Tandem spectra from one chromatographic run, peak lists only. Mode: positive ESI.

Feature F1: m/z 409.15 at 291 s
data <- data.frame(mz = c(409.1472, 391.1364, 345.1338, 373.1246, 299.1275, 271.1324, 257.1167, 331.1175, 373.1687, 243.1020, 241.1223, 327.1227, 363.1411, 285.1122, 281.1161, 199.1123, 171.1169, 317.1386),
  intensity = c(100, 22, 17, 16, 13, 13, 13, 13, 12, 11, 11, 11, 10, 10, 10, 10, 10, 10))

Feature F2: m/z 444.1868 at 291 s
data <- data.frame(mz = c(409.1485, 391.1357, 363.1440, 331.1171, 349.1278, 345.1324, 303.1221, 381.1538, 427.1622, 313.1063, 317.1376, 391.1771, 299.1270, 275.1275, 373.1249, 345.1699, 215.1061, 377.1231),
  intensity = c(100, 80, 65, 51, 42, 41, 37, 34, 33, 32, 32, 32, 31, 30, 30, 30, 26, 26))

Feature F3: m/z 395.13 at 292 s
data <- data.frame(mz = c(395.1316, 377.1626, 331.1541, 359.1497, 377.1221, 313.1429, 317.1392, 359.1089, 271.1320, 331.1177, 227.1074, 215.1069, 349.1671, 299.1272, 285.1451, 257.1158, 341.1391, 253.1221),
  intensity = c(100, 57, 42, 41, 41, 36, 32, 28, 28, 27, 27, 27, 26, 25, 25, 24, 24, 24))

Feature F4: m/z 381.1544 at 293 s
data <- data.frame(mz = c(381.1544, 363.1427, 317.1386, 345.1336, 271.1327, 257.1182, 229.1222, 215.1073, 299.1271, 335.1494, 289.1437, 243.1006, 243.1379, 303.1227, 173.0965, 171.1171, 285.1123, 157.1017),
  intensity = c(100, 61, 45, 44, 37, 36, 32, 31, 30, 29, 26, 26, 26, 25, 24, 24, 22, 22))

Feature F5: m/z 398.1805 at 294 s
data <- data.frame(mz = c(363.1443, 381.1554, 335.1491, 345.1332, 317.1386, 299.1272, 257.1168, 345.1703, 289.1423, 363.1813, 229.1231, 335.1118, 317.1747, 271.1327, 363.1070, 380.1734, 171.1172, 380.1361),
  intensity = c(100, 65, 45, 43, 42, 30, 24, 21, 21, 20, 19, 18, 18, 18, 17, 17, 15, 15))

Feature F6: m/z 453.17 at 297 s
data <- data.frame(mz = c(435.1717, 417.1548, 311.1267, 389.1646, 269.1172, 339.1233, 375.1482, 297.1117, 357.1314, 447.3470, 371.1540, 421.1526, 343.1190, 287.1283, 283.1325, 343.1550, 241.1224, 157.1012),
  intensity = c(100, 57, 52, 51, 48, 48, 45, 45, 43, 43, 43, 42, 42, 40, 39, 39, 39, 39))

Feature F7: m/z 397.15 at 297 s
data <- data.frame(mz = c(379.1357, 333.1308, 287.1272, 361.1265, 315.1221, 273.1117, 301.1066, 361.1671, 245.1172, 241.1224, 227.1071, 319.1177, 351.1421, 217.1230, 189.0905, 199.1121, 365.1261, 229.1212),
  intensity = c(100, 80, 73, 72, 70, 68, 59, 59, 56, 55, 53, 53, 48, 47, 47, 45, 44, 43))

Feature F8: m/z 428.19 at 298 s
data <- data.frame(mz = c(393.1574, 375.1433, 347.1493, 329.1378, 315.1220, 393.1159, 411.1696, 365.1608, 287.1280, 333.1336, 357.1333, 301.1428, 269.1169, 379.1391, 361.1306, 365.1191, 273.1118, 428.1873),
  intensity = c(100, 84, 63, 50, 43, 43, 41, 36, 35, 34, 34, 31, 31, 30, 30, 29, 28, 23))

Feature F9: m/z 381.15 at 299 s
data <- data.frame(mz = c(381.1548, 363.1422, 317.1389, 345.1346, 229.1223, 299.1277, 257.1173, 349.1345, 303.1229, 271.1332, 335.1506, 285.1124, 243.1381, 215.1073, 171.1170, 211.1119, 187.1119, 321.1375),
  intensity = c(100, 58, 45, 43, 36, 35, 34, 33, 30, 29, 28, 28, 25, 25, 23, 23, 22, 22))

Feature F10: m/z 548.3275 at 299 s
data <- data.frame(mz = c(117.0547, 89.0599, 133.0860, 161.0812, 177.1122, 87.0442),
  intensity = c(100, 39, 30, 10, 8, 6))

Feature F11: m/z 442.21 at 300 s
data <- data.frame(mz = c(184.0734, 407.1241, 407.1803, 389.1629, 361.1672, 389.1151, 361.1266, 425.1344, 379.1340, 343.1550, 311.1274, 347.1125, 371.1497, 315.1221, 329.1387, 329.1013, 343.1169, 333.1334),
  intensity = c(100, 100, 92, 74, 62, 59, 59, 59, 50, 46, 44, 43, 42, 40, 38, 37, 36, 35))

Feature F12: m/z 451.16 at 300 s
data <- data.frame(mz = c(451.1538, 433.1440, 387.1421, 419.1324, 415.1318, 373.1269, 299.1248, 405.1507, 447.3426, 327.1202, 227.1052, 369.1676, 355.1150, 211.1104, 369.1298, 283.1299, 341.1355, 253.1199),
  intensity = c(100, 24, 14, 11, 10, 10, 9, 9, 9, 9, 9, 8, 8, 8, 8, 8, 8, 8))

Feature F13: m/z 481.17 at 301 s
data <- data.frame(mz = c(481.1670, 463.1559, 403.1425, 447.3478, 399.1436, 427.1753, 445.1485, 311.1272, 417.1535, 449.1451, 297.1119, 227.1065, 173.0964, 215.1070, 253.1218, 109.0648, 385.1281, 315.1230),
  intensity = c(100, 17, 13, 13, 13, 12, 12, 12, 11, 11, 11, 10, 10, 10, 10, 9, 9, 9))

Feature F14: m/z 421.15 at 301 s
data <- data.frame(mz = c(421.1478, 403.1399, 403.1864, 385.1682, 357.1324, 297.1125, 297.1479, 357.1742, 375.1397, 339.1577, 311.1284, 389.1246, 227.1070, 377.1585, 239.1065, 269.1175, 339.1231, 325.1443),
  intensity = c(100, 16, 16, 14, 13, 11, 10, 10, 9, 9, 9, 8, 8, 8, 8, 8, 8, 8))

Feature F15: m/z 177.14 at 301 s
data <- data.frame(mz = c(121.0840, 120.0808),
  intensity = c(100, 52))

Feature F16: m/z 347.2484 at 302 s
data <- data.frame(mz = c(347.2484, 332.2245, 317.2011, 291.1852, 305.2008),
  intensity = c(100, 36, 20, 10, 3))

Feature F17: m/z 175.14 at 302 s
data <- data.frame(mz = c(160.1122, 119.0730),
  intensity = c(100, 9))

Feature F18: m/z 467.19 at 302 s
data <- data.frame(mz = c(449.1456, 357.1346, 447.3466, 403.1391, 371.1510, 211.1117, 449.1904, 187.0751, 385.1650, 297.1484, 255.1016, 435.1704, 297.1120, 123.0806, 283.1321, 375.1443, 325.1437, 413.1616),
  intensity = c(100, 94, 86, 83, 83, 81, 81, 77, 77, 75, 75, 73, 72, 67, 65, 65, 64, 63))

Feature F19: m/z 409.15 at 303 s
data <- data.frame(mz = c(409.1451, 391.1353, 345.1334, 331.1183, 373.1243, 363.1414, 285.1123, 345.1713, 299.1282, 391.1786, 257.1172, 229.1225, 215.1069, 317.1392, 227.1070, 327.1235, 373.1680, 327.1604),
  intensity = c(100, 36, 25, 20, 18, 18, 18, 17, 17, 16, 16, 16, 16, 16, 15, 15, 14, 14))

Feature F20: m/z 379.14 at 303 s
data <- data.frame(mz = c(379.1376, 89.0598, 361.1292, 315.1588, 361.1678, 315.1231, 133.0862, 343.1550, 241.1228, 287.1291, 297.1486, 255.1368, 333.1343, 171.1165, 157.1012, 269.1171, 301.1435, 255.1025),
  intensity = c(100, 39, 34, 32, 31, 30, 25, 24, 22, 21, 20, 20, 19, 17, 17, 17, 17, 15))

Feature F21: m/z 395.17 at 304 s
data <- data.frame(mz = c(395.1702, 377.1613, 331.1541, 359.1495, 313.1432, 271.1329, 229.1225, 257.1166, 299.1274, 377.1162, 227.1069, 201.0911, 225.1281, 211.1125, 303.1232, 349.1643, 331.1190, 157.1014),
  intensity = c(100, 54, 40, 39, 38, 32, 29, 27, 27, 27, 27, 26, 24, 24, 23, 23, 23, 23))

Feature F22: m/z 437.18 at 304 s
data <- data.frame(mz = c(419.1778, 373.1700, 355.1542, 373.1237, 401.1630, 211.1111, 295.1324, 313.1430, 327.1597, 359.1504, 419.1297, 327.1230, 313.1070, 285.1113, 393.1517, 227.1070, 281.1162, 383.1498),
  intensity = c(100, 80, 74, 67, 65, 59, 57, 53, 52, 52, 51, 48, 46, 45, 44, 44, 44, 44))

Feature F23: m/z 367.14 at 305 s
data <- data.frame(mz = c(367.1381, 349.1658, 331.1543, 303.1233, 349.1284, 285.1480, 257.1178, 275.1279, 243.1385, 321.1338, 331.1171, 203.1066, 229.1219, 157.1013, 173.0962, 303.1594, 289.1434, 215.1067),
  intensity = c(100, 40, 39, 36, 33, 27, 24, 24, 23, 22, 22, 22, 21, 21, 21, 21, 20, 20))

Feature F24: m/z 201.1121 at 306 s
data <- data.frame(mz = c(111.0442, 201.1122, 115.0755, 129.0547, 143.0704, 83.0494, 97.0649, 161.0810, 169.0862),
  intensity = c(100, 42, 41, 30, 19, 17, 11, 8, 5))

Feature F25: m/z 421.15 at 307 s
data <- data.frame(mz = c(421.1471, 403.1303, 403.1869, 357.1324, 297.1475, 375.1405, 357.1742, 329.1390, 385.1690, 389.1188, 385.1230, 311.1276, 109.0648, 359.1490, 199.1120, 269.1175, 343.1186, 227.1068),
  intensity = c(100, 16, 15, 10, 9, 9, 9, 8, 8, 8, 8, 8, 7, 7, 7, 7, 6, 6))

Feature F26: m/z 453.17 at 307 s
data <- data.frame(mz = c(389.1618, 435.1690, 371.1484, 417.1526, 329.1380, 357.1341, 283.1325, 375.1457, 297.1117, 325.1437, 109.0650, 311.1263, 269.1172, 211.1115, 343.1546, 301.1064, 241.1223, 265.1223),
  intensity = c(100, 96, 87, 72, 70, 69, 66, 63, 62, 62, 62, 61, 61, 59, 58, 55, 54, 53))

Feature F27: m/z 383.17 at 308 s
data <- data.frame(mz = c(383.1671, 347.1494, 319.1542, 365.1604, 259.1324, 365.1196, 301.1430, 287.1271, 305.1375, 231.1022, 173.0964, 337.1272, 241.1225, 245.1173, 187.1120, 157.1011, 319.1181, 366.1613),
  intensity = c(100, 67, 63, 52, 51, 49, 49, 47, 47, 39, 39, 38, 38, 38, 37, 36, 36, 36))

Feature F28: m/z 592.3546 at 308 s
data <- data.frame(mz = c(117.0547, 89.0598, 133.0860, 161.0812, 177.1125, 87.0442),
  intensity = c(100, 40, 30, 10, 8, 6))

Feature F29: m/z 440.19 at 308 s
data <- data.frame(mz = c(405.1548, 359.1490, 423.1689, 387.1416, 377.1612, 313.1427, 341.1385, 345.1343, 391.1414, 299.1273, 373.1273, 369.1323, 317.1390, 387.1904, 422.1836, 281.1167, 404.1711, 271.1329),
  intensity = c(100, 59, 59, 59, 40, 39, 33, 32, 31, 31, 28, 26, 25, 24, 23, 23, 21, 21))

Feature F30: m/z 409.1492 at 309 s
data <- data.frame(mz = c(409.1457, 391.1333, 345.1335, 285.1120, 391.1858, 373.1690, 271.1312, 363.1419, 299.1274, 257.1172, 243.1376, 327.1589, 313.1437, 345.1674, 239.1072, 285.1481, 317.1393, 243.1013),
  intensity = c(100, 31, 18, 18, 18, 17, 16, 16, 16, 15, 15, 14, 14, 14, 14, 13, 13, 13))

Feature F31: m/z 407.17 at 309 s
data <- data.frame(mz = c(407.1703, 389.1613, 343.1550, 371.1496, 361.1663, 269.1174, 283.1327, 329.1401, 255.1370, 375.1506, 315.1233, 325.1437, 311.1269, 297.1117, 297.1485, 361.1260, 315.1594, 227.1077),
  intensity = c(100, 34, 21, 17, 15, 14, 14, 13, 13, 12, 12, 12, 11, 11, 10, 10, 10, 9))

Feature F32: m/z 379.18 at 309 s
data <- data.frame(mz = c(379.1766, 361.1681, 361.1277, 343.1547, 315.1586, 333.1321, 241.1216, 255.1374, 171.1166, 315.1233, 283.1327, 213.1272, 173.0963, 297.1483, 347.1165, 269.1182, 213.0913, 273.1120),
  intensity = c(100, 50, 46, 36, 34, 25, 24, 24, 23, 22, 21, 21, 20, 20, 20, 20, 20, 20))

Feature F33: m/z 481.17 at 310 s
data <- data.frame(mz = c(481.1648, 463.1541, 399.1424, 95.0492, 311.1279, 445.1487, 339.1598, 385.1293, 463.2064, 83.0493, 307.1317, 339.1230, 203.1064, 121.0648, 325.1417, 177.0911, 147.0803, 173.0963),
  intensity = c(100, 13, 12, 11, 11, 11, 10, 9, 9, 9, 9, 9, 9, 9, 9, 9, 9, 9))

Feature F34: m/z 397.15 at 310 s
data <- data.frame(mz = c(379.1342, 333.1331, 361.1256, 315.1221, 361.1657, 287.1273, 301.1426, 379.1842, 245.1167, 315.1577, 255.1019, 351.1446, 291.1223, 319.1174, 301.1064, 227.1075, 305.1383, 203.1068),
  intensity = c(100, 77, 65, 52, 51, 49, 48, 48, 46, 41, 41, 41, 40, 39, 39, 39, 38, 38))

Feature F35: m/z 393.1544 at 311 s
data <- data.frame(mz = c(393.1545, 375.1440, 329.1382, 347.1501, 255.1378, 287.1278, 241.1225, 375.1902, 283.1331, 269.1175, 315.1232, 297.1122, 301.1435, 329.1754, 311.1278, 227.1072, 157.1013, 357.1358),
  intensity = c(100, 35, 22, 17, 16, 14, 14, 14, 14, 14, 13, 13, 13, 12, 12, 12, 12, 12))

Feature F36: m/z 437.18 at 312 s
data <- data.frame(mz = c(419.1761, 401.1610, 341.1389, 355.1545, 405.1629, 327.1229, 359.1518, 267.1374, 313.1426, 281.1171, 373.1671, 253.1231, 295.1324, 419.1301, 327.1591, 183.1163, 211.1119, 299.1271),
  intensity = c(100, 76, 60, 56, 54, 53, 52, 52, 51, 51, 51, 51, 46, 45, 44, 44, 43, 41))

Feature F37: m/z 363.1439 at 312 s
data <- data.frame(mz = c(363.1433, 345.1717, 345.1345, 299.1281, 299.1636, 327.1592, 317.1395, 285.1485, 211.1126, 257.1162, 271.1333, 243.1375, 253.1223, 239.1069, 331.1261, 327.1220, 225.1264, 215.1067),
  intensity = c(100, 29, 23, 21, 19, 19, 19, 16, 15, 14, 14, 14, 13, 13, 12, 12, 12, 11))

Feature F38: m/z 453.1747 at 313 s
data <- data.frame(mz = c(453.1777, 435.1687, 357.1342, 421.1549, 287.1272, 389.1627, 283.1327, 417.1522, 211.1130, 241.1236, 375.1459, 343.1549, 311.1279, 371.1508, 447.3466, 225.1281, 403.1411, 267.1374),
  intensity = c(100, 22, 19, 19, 17, 16, 16, 15, 15, 15, 14, 14, 14, 14, 14, 14, 13, 13))

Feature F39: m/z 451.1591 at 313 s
data <- data.frame(mz = c(433.1399, 387.1419, 341.1389, 433.2029, 327.1229, 299.1281, 355.1184, 415.1286, 295.1322, 369.1338, 253.1232, 415.1782, 373.1291, 201.0915, 327.1597, 397.1667, 267.1381, 419.1788),
  intensity = c(100, 63, 63, 55, 50, 50, 48, 48, 46, 45, 44, 43, 41, 41, 40, 39, 39, 37))

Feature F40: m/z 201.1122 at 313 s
data <- data.frame(mz = c(111.0441, 115.0754, 201.1122, 129.0547, 83.0494, 143.0704, 97.0649, 161.0810, 169.0861),
  intensity = c(100, 39, 39, 29, 18, 17, 10, 7, 5))

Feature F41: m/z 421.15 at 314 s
data <- data.frame(mz = c(421.1472, 403.1848, 403.1391, 357.1359, 357.1717, 283.1329, 389.1730, 297.1477, 325.1436, 279.1382, 241.1226, 237.1281, 385.1699, 375.1415, 311.1273, 223.1124, 211.1125, 339.1595),
  intensity = c(100, 19, 15, 10, 10, 9, 9, 9, 9, 9, 9, 9, 9, 8, 8, 8, 8, 8))

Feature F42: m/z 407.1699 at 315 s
data <- data.frame(mz = c(407.1702, 389.1614, 329.1396, 297.1487, 343.1576, 325.1435, 371.1455, 311.1276, 301.1433, 375.1502, 283.1326, 269.1177, 241.1228, 361.1665, 371.0825, 297.1123, 227.1066, 255.1390),
  intensity = c(100, 31, 16, 16, 15, 15, 14, 14, 14, 14, 13, 13, 13, 13, 12, 12, 12, 11))

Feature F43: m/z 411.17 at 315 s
data <- data.frame(mz = c(393.1547, 347.1502, 375.1430, 329.1385, 287.1280, 245.1172, 315.1224, 241.1223, 227.1075, 215.1077, 269.1171, 357.1335, 365.1617, 333.1351, 157.1018, 259.1333, 255.1026, 283.1330),
  intensity = c(100, 82, 69, 64, 62, 57, 57, 54, 53, 51, 51, 49, 49, 44, 44, 44, 44, 43))

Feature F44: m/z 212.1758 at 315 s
data <- data.frame(mz = c(170.1541, 212.1759, 152.1435),
  intensity = c(100, 87, 35))

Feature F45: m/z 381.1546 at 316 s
data <- data.frame(mz = c(381.1552, 363.1416, 317.1387, 345.1339, 257.1165, 271.1321, 285.1119, 289.1441, 171.1171, 303.1228, 243.1380, 229.1220, 335.1490, 215.1072, 363.1890, 345.1715, 243.1020, 299.1328),
  intensity = c(100, 36, 35, 26, 25, 22, 22, 21, 21, 21, 21, 21, 20, 20, 20, 17, 17, 17))

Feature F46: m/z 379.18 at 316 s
data <- data.frame(mz = c(379.1749, 361.1664, 361.1283, 343.1549, 315.1590, 241.1216, 315.1232, 255.1380, 287.1277, 333.1332, 297.1486, 347.1571, 171.1174, 333.1686, 213.0916, 227.1062, 269.1172, 301.1382),
  intensity = c(100, 37, 33, 31, 28, 25, 24, 22, 22, 22, 21, 19, 18, 17, 17, 17, 17, 17))

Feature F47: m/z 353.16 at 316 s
data <- data.frame(mz = c(353.1590, 335.1499, 317.1382, 289.1436, 271.1327, 229.1227, 243.1385, 275.1284, 215.1073, 257.1175, 307.1542, 171.1170, 187.1121, 261.1486, 203.1066, 173.0959, 201.1279, 145.1015),
  intensity = c(100, 71, 56, 54, 43, 39, 35, 34, 33, 28, 27, 27, 26, 25, 25, 24, 24, 24))

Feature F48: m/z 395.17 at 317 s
data <- data.frame(mz = c(395.1696, 377.1622, 331.1540, 359.1495, 271.1324, 317.1389, 313.1428, 229.1225, 285.1479, 257.1163, 299.1279, 377.1224, 211.1115, 253.1220, 349.1658, 157.1017, 197.0960, 187.1115),
  intensity = c(100, 60, 45, 44, 36, 34, 32, 32, 31, 30, 30, 27, 26, 26, 24, 23, 23, 23))

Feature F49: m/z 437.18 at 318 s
data <- data.frame(mz = c(419.1757, 89.0598, 299.1275, 133.0861, 401.1623, 373.1676, 295.1322, 341.1388, 355.1544, 327.1595, 313.1434, 405.1597, 281.1166, 359.1485, 373.1279, 255.1377, 271.1332, 229.1222),
  intensity = c(100, 98, 64, 62, 59, 53, 53, 53, 52, 48, 46, 44, 40, 38, 36, 36, 35, 35))

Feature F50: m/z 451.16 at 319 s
data <- data.frame(mz = c(433.1397, 415.1792, 433.2023, 447.3485, 313.1434, 327.1227, 173.0964, 419.1780, 327.1587, 227.1070, 389.1580, 369.1707, 199.1118, 267.1375, 387.1824, 281.1537, 355.1173, 405.1532),
  intensity = c(100, 63, 54, 48, 44, 44, 42, 41, 41, 40, 39, 39, 39, 38, 38, 38, 38, 37))

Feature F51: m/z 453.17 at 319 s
data <- data.frame(mz = c(453.1740, 389.1607, 417.1519, 283.1329, 227.1075, 447.3462, 311.1277, 213.0916, 435.1693, 329.1383, 283.0967, 157.1015, 315.1216, 241.1223, 109.0648, 255.1377, 421.1513, 189.0914),
  intensity = c(100, 27, 23, 19, 19, 17, 16, 15, 15, 15, 15, 15, 15, 14, 14, 14, 14, 14))

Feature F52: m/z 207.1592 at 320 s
data <- data.frame(mz = c(89.0598, 133.0860, 101.0962, 151.0967, 83.0857),
  intensity = c(100, 14, 13, 9, 5))

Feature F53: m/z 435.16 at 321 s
data <- data.frame(mz = c(435.1631, 417.1494, 403.1391, 417.1957, 297.1479, 399.1379, 371.1479, 311.1272, 389.1599, 325.1434, 185.0961, 399.1825, 283.1320, 253.1220, 241.1220, 329.1379, 279.1373, 195.1171),
  intensity = c(100, 15, 10, 8, 8, 7, 7, 7, 7, 7, 7, 7, 6, 6, 6, 6, 6, 5))

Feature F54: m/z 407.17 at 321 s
data <- data.frame(mz = c(407.1704, 389.1608, 343.1549, 283.1330, 371.1505, 375.1478, 297.1483, 269.1186, 255.1376, 329.1395, 361.1656, 311.1278, 241.1230, 315.1593, 389.1212, 225.1279, 325.1433, 199.1130),
  intensity = c(100, 32, 21, 16, 15, 13, 13, 13, 12, 12, 12, 11, 10, 10, 10, 10, 10, 10))

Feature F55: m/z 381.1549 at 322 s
data <- data.frame(mz = c(381.1528, 363.1444, 317.1385, 345.1330, 271.1327, 257.1168, 345.1709, 303.1223, 335.1491, 229.1226, 215.1072, 243.1007, 299.1276, 289.1435, 145.1012, 243.1381, 171.1170, 321.1334),
  intensity = c(100, 44, 35, 33, 29, 26, 26, 25, 24, 24, 22, 21, 20, 20, 19, 19, 18, 18))

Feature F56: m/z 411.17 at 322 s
data <- data.frame(mz = c(393.1519, 347.1498, 301.1430, 375.1416, 333.1339, 329.1384, 315.1221, 287.1277, 227.1082, 273.1119, 245.1177, 269.1173, 199.1109, 241.1224, 164.0703, 255.1014, 283.1324, 315.1583),
  intensity = c(100, 86, 77, 70, 66, 66, 65, 58, 58, 57, 56, 52, 50, 50, 49, 47, 46, 45))

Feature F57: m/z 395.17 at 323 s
data <- data.frame(mz = c(395.1690, 377.1605, 331.1543, 359.1489, 317.1385, 313.1429, 349.1664, 229.1225, 271.1324, 257.1178, 299.1277, 285.1477, 363.1486, 215.1077, 157.1014, 173.0966, 171.1170, 243.1380),
  intensity = c(100, 49, 40, 37, 31, 30, 26, 26, 25, 24, 23, 22, 22, 21, 21, 20, 19, 19))

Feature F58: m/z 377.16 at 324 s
data <- data.frame(mz = c(377.1598, 359.1504, 313.1431, 331.1544, 299.1281, 253.1218, 285.1484, 341.1387, 225.1270, 271.1326, 281.1170, 359.1881, 257.1179, 229.1229, 317.1403, 341.1766, 267.1383, 345.1383),
  intensity = c(100, 25, 23, 17, 17, 16, 14, 14, 12, 11, 11, 11, 10, 10, 9, 9, 8, 8))

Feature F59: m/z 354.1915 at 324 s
data <- data.frame(mz = c(337.1648, 319.1534, 301.1437, 117.0912, 275.1643, 309.2269, 273.1484, 255.1381, 259.1331, 173.0960, 175.1119, 283.1317, 291.1589, 175.1331, 213.1280, 231.1389, 337.1292, 319.1172),
  intensity = c(100, 32, 27, 25, 22, 19, 17, 17, 17, 14, 13, 12, 10, 10, 9, 8, 7, 7))

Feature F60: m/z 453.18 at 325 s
data <- data.frame(mz = c(453.1750, 435.1651, 375.1440, 311.1292, 421.1491, 417.1539, 109.0648, 357.1353, 389.1624, 325.1444, 173.0970, 227.1079, 251.1080, 283.1350, 241.1232, 371.1512, 107.0860, 197.1330),
  intensity = c(100, 19, 14, 14, 14, 13, 13, 13, 12, 11, 11, 11, 10, 10, 10, 10, 9, 9))

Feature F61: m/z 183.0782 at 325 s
data <- data.frame(mz = c(98.9843, 127.0156, 155.0469),
  intensity = c(100, 43, 16))

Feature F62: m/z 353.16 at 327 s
data <- data.frame(mz = c(353.1590, 289.1435, 335.1493, 317.1389, 275.1283, 229.1226, 271.1334, 243.1387, 187.1119, 201.1279, 257.1172, 261.1482, 307.1547, 247.1312, 215.1069, 119.0858, 261.1130, 175.1126),
  intensity = c(100, 66, 64, 56, 36, 36, 33, 33, 31, 30, 29, 27, 27, 26, 26, 25, 23, 23))

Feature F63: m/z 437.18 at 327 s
data <- data.frame(mz = c(419.1776, 401.1607, 373.1696, 341.1392, 313.1439, 419.1321, 359.1505, 327.1599, 257.1179, 285.1480, 253.1223, 157.1015, 229.1229, 211.1118, 355.1534, 227.1073, 345.1351, 299.1280),
  intensity = c(100, 82, 82, 79, 77, 74, 72, 72, 66, 66, 64, 62, 62, 60, 59, 58, 57, 56))

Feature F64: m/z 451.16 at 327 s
data <- data.frame(mz = c(433.1963, 327.1230, 341.1391, 415.1797, 373.1709, 387.1427, 419.1834, 433.1466, 313.1433, 387.1868, 369.1722, 447.3483, 257.1173, 281.1161, 253.1230, 419.1338, 239.1062, 327.1606),
  intensity = c(100, 89, 84, 80, 78, 75, 75, 75, 74, 74, 72, 69, 68, 67, 64, 63, 62, 62))

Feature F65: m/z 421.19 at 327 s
data <- data.frame(mz = c(421.1910, 403.1843, 403.1385, 357.1705, 339.1600, 385.1675, 311.1272, 343.1556, 375.1411, 343.1184, 297.1485, 315.1229, 389.1169, 329.1400, 357.1332, 283.1330, 375.1824, 223.1119),
  intensity = c(100, 43, 37, 33, 28, 26, 24, 23, 23, 21, 20, 20, 19, 18, 18, 18, 17, 16))

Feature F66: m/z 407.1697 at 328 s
data <- data.frame(mz = c(407.1700, 389.1609, 343.1550, 371.1496, 283.1328, 297.1485, 311.1275, 329.1390, 325.1439, 255.1386, 375.1496, 361.1657, 269.1174, 301.1444, 241.1225, 227.1076, 315.1225, 389.1213),
  intensity = c(100, 36, 21, 19, 18, 16, 15, 15, 15, 14, 13, 12, 11, 11, 10, 10, 10, 10))

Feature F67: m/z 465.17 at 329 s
data <- data.frame(mz = c(447.1624, 387.1481, 313.1450, 341.1410, 433.1521, 383.1509, 419.1739, 253.1236, 109.0653, 369.1736, 211.1130, 447.3502, 119.0859, 355.1564, 327.1244, 239.1081, 401.1631, 175.0757),
  intensity = c(100, 74, 61, 59, 58, 58, 57, 54, 52, 51, 51, 51, 48, 47, 47, 46, 46, 46))

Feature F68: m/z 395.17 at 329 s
data <- data.frame(mz = c(395.1685, 377.1609, 331.1539, 359.1495, 313.1429, 271.1329, 317.1386, 285.1482, 299.1277, 229.1220, 349.1675, 215.1074, 243.1385, 171.1174, 289.1433, 257.1173, 377.1135, 211.1130),
  intensity = c(100, 67, 48, 47, 38, 31, 31, 30, 26, 25, 24, 24, 24, 21, 21, 20, 20, 20))

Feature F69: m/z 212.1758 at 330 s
data <- data.frame(mz = c(170.1541, 212.1759, 152.1435),
  intensity = c(100, 84, 42))

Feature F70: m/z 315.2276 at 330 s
data <- data.frame(mz = c(114.0916, 315.2290, 242.1753, 146.1178, 129.0912, 259.2016, 241.1921),
  intensity = c(100, 20, 16, 12, 6, 5, 5))

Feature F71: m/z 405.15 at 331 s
data <- data.frame(mz = c(405.1525, 387.1384, 387.1895, 341.1429, 341.1730, 281.1169, 253.1239, 327.1602, 313.1431, 373.1307, 295.1323, 369.1296, 373.1731, 327.1230, 369.1711, 359.1499, 119.0855, 133.1013),
  intensity = c(100, 14, 11, 9, 9, 8, 8, 7, 7, 7, 7, 7, 6, 6, 6, 6, 6, 5))

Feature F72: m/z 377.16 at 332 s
data <- data.frame(mz = c(377.1588, 313.1431, 359.1569, 341.1386, 285.1487, 331.1553, 271.1334, 299.1317, 257.1174, 359.1176, 211.1121, 317.1414, 243.1383, 299.0996, 267.1379, 225.1274, 239.1440, 341.1760),
  intensity = c(100, 20, 19, 16, 15, 14, 14, 13, 11, 11, 11, 10, 9, 9, 9, 9, 9, 9))

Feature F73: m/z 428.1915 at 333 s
data <- data.frame(mz = c(393.1551, 375.1440, 347.1492, 411.1660, 315.1220, 365.1603, 333.1328, 329.1383, 301.1433, 287.1275, 361.1273, 319.1543, 375.1821, 227.1068, 351.1448, 283.1322, 273.1121, 117.0548),
  intensity = c(100, 78, 69, 46, 44, 42, 42, 39, 37, 33, 33, 32, 29, 26, 26, 26, 25, 25))

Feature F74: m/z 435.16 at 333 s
data <- data.frame(mz = c(435.1626, 417.1464, 417.1944, 283.1324, 325.1426, 371.1458, 343.1560, 357.1325, 389.1595, 223.1115, 371.1861, 225.1275, 297.1479, 357.1697, 403.1405, 173.0960, 399.1426, 241.1223),
  intensity = c(100, 15, 10, 10, 8, 8, 7, 7, 7, 7, 7, 7, 6, 6, 6, 6, 6, 6))

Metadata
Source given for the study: environmental samples
Instrument: Q Exactive
Study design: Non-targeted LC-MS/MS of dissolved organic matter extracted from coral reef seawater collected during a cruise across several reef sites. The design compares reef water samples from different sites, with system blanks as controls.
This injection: extract: PPL solid phase extraction; setting: coral reef; material: coral reef seawater dissolved organic matter
Project: Coral Reef DOM - HRAMP
Keywords: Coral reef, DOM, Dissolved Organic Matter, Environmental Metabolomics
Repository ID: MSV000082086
